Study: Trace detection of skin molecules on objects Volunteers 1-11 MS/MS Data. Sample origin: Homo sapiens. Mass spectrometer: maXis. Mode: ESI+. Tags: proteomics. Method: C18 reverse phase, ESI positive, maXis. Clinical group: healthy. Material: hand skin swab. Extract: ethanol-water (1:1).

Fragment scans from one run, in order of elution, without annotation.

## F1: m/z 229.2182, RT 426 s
mass	Relative
89.0718	0.25
103.0770	0.22
109.1008	0.31
117.0865	0.23
153.0386	0.27
159.1360	0.24
183.7852	0.27
211.1670	0.24
216.7730	0.28
229.2209	1.00

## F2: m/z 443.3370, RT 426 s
mass	Relative
133.9836	0.11
141.0239	0.11
173.9707	0.12
188.1082	0.14
237.1148	0.12
309.1061	0.15
333.7151	0.10
397.1798	0.09
400.2019	0.09
443.3329	1.00

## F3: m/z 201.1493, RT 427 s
mass	Relative
90.9750	0.53
135.0493	0.24
145.1180	0.10
170.1151	0.45
173.1479	0.24
201.1485	1.00

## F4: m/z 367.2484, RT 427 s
mass	Relative
163.1123	0.05
210.1828	0.05
242.8581	0.05
308.2469	0.05
317.7435	0.05
345.7649	0.05
349.2314	0.05
365.1302	0.09
365.2621	0.05
367.2458	1.00

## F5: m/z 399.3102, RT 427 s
mass	Relative
107.0660	0.09
135.0056	0.10
194.1491	0.12
219.1870	0.11
262.9608	0.16
387.7910	0.13
397.2081	0.21
397.3151	0.13
397.3429	0.09
399.3071	1.00

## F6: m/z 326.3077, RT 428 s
mass	Relative
123.1172	0.66
127.1170	1.00
231.1202	0.98
232.1342	0.78
265.2524	0.64
267.2353	0.72
280.9384	0.62
286.2840	0.83
309.2849	0.67
326.3078	1.00

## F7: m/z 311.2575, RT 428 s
mass	Relative
105.0717	1.00
133.1311	0.81
161.0967	0.77
162.0953	0.81
258.9352	1.00
309.1258	0.70

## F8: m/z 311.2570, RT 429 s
mass	Relative
90.9797	0.22
107.9782	0.31
194.0548	0.24
248.1650	0.29
255.0993	0.27
259.7903	0.24
271.2491	0.27
272.2130	0.25
295.1938	0.21
311.2563	1.00

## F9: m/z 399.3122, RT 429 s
mass	Relative
142.9314	0.15
211.0689	0.18
309.1308	0.17
331.2566	0.15
348.3175	0.17
377.2766	0.22
388.7196	0.17
397.1959	0.36
397.2931	0.29
399.3125	1.00

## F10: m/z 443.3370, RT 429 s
mass	Relative
226.1162	0.12
285.1643	0.11
303.7102	0.13
308.3690	0.14
333.3340	0.12
349.2535	0.15
378.2662	0.12
426.4284	0.14
441.2216	0.26
443.3361	1.00

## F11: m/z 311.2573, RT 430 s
mass	Relative
135.0446	0.28
161.0964	0.40
175.9594	0.25
263.1829	0.28
273.1815	0.30
275.2136	0.30
275.7054	0.24
290.1224	0.28
308.2568	0.24
311.2571	1.00

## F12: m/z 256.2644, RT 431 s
mass	Relative
97.0946	0.28
107.0809	0.26
115.0765	0.30
117.0899	0.32
161.1241	0.30
178.9852	0.29
197.1169	0.30
232.1490	0.26
234.9361	0.42
256.2618	1.00

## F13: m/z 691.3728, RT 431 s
mass	Relative
159.1359	0.20
237.0657	0.25
281.2613	0.19
365.2587	0.30
587.3335	0.21
658.4095	0.19
658.9224	0.18
659.4254	0.18
687.3295	0.18
691.3688	1.00

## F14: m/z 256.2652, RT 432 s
mass	Relative
97.0729	0.23
102.0877	0.21
113.1325	0.24
116.0792	0.21
116.1070	0.19
131.1076	0.19
152.0583	0.19
158.1688	0.25
237.2187	0.22
256.2621	1.00

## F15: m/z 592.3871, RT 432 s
mass	Relative
197.2229	0.76
289.1711	0.64
378.3312	1.00
379.9112	0.61
449.2986	0.70
533.7115	0.75
559.7850	0.72
589.4572	0.74
589.9022	0.79
590.3447	0.78

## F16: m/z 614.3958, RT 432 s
mass	Relative
346.8670	0.31
358.1926	0.21
369.7843	0.26
401.2007	0.21
538.3207	0.20
545.8826	0.19
579.3495	0.23
611.6165	0.25
612.3840	0.21
614.3867	1.00

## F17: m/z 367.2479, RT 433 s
mass	Relative
132.1024	0.27
224.0897	0.28
294.9458	0.27
297.9764	0.28
299.1896	0.26
345.1948	0.28
358.7198	0.39
360.2508	0.37
365.2657	0.30
367.2479	1.00

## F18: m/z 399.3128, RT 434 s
mass	Relative
101.1196	0.68
107.0697	1.00
119.0899	0.83
149.0421	0.71
187.0593	0.68
283.2527	0.76
289.1542	0.70
324.3854	0.75
345.0913	0.68
352.3186	0.78

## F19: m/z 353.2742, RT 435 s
mass	Relative
85.0470	0.14
117.0715	0.12
135.1188	0.13
253.2381	0.12
263.2414	0.13
269.2743	0.12
298.0216	0.14
313.1820	0.19
331.3096	0.15
338.3441	1.00

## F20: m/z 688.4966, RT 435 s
mass	Relative
221.1346	0.24
333.1432	0.55
334.1534	0.29
335.1375	0.21
355.2708	0.27
378.3321	1.00
378.3884	0.21
379.3420	0.30
657.8083	0.24
685.9703	0.23

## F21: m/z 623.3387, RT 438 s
mass	Relative
195.1253	0.12
210.1160	0.10
310.1731	0.11
313.1741	0.46
314.1790	0.24
331.1944	0.10
333.1456	1.00
334.1513	0.33
351.1565	0.10
545.4041	0.14

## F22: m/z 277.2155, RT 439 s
mass	Relative
149.0252	1.00
166.0898	0.69
179.0251	0.62
179.1768	0.64
209.0543	0.84
210.9819	0.69
216.0853	0.84
253.0321	0.74
271.0392	0.70
274.2246	0.64

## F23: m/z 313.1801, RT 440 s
mass	Relative
135.0446	0.27
136.0514	0.08
161.0957	0.42
162.0990	0.12
163.1042	0.05
169.8170	0.04
177.0568	0.05
255.0994	0.06
311.1663	1.00
313.1767	0.40

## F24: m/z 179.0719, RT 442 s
mass	Relative
89.0005	0.19
118.0396	0.13
133.0684	0.13
137.0630	0.12
138.0941	0.13
150.0857	0.18
159.8418	0.15
161.0593	1.00
162.0643	0.38
179.0737	0.63

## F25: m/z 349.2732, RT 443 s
mass	Relative
162.0648	0.11
228.1032	0.10
273.1784	0.09
307.2208	0.09
310.1771	0.11
315.8457	0.09
317.2079	0.09
331.2672	0.10
347.2578	0.14
349.2706	1.00

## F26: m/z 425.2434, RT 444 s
mass	Relative
135.0529	0.67
136.0520	0.20
277.1108	0.20
313.1782	0.83
314.1866	0.28
356.2008	0.22
384.1923	1.00
385.1948	0.32
413.2009	0.20
423.2602	0.55

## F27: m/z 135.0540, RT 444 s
mass	Relative
110.3951	0.02
126.6777	0.16
135.0523	1.00

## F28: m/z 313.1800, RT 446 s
mass	Relative
116.1456	0.12
123.1169	0.11
135.0474	0.22
161.0958	0.28
162.1063	0.10
256.1131	0.13
262.1609	0.11
291.1801	0.10
311.1668	0.26
313.1761	1.00

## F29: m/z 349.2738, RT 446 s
mass	Relative
121.0621	0.12
161.0638	0.15
166.0820	0.12
179.0755	0.12
186.1192	0.18
217.0129	0.11
253.0319	0.13
319.2476	0.11
328.2028	0.18
349.2703	1.00

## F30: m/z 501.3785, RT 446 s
mass	Relative
74.9272	0.04
107.9635	0.05
226.9509	0.04
228.9538	0.04
339.2454	0.04
367.2910	0.05
391.9841	0.04
419.3683	0.05
483.4386	0.04
501.3750	1.00
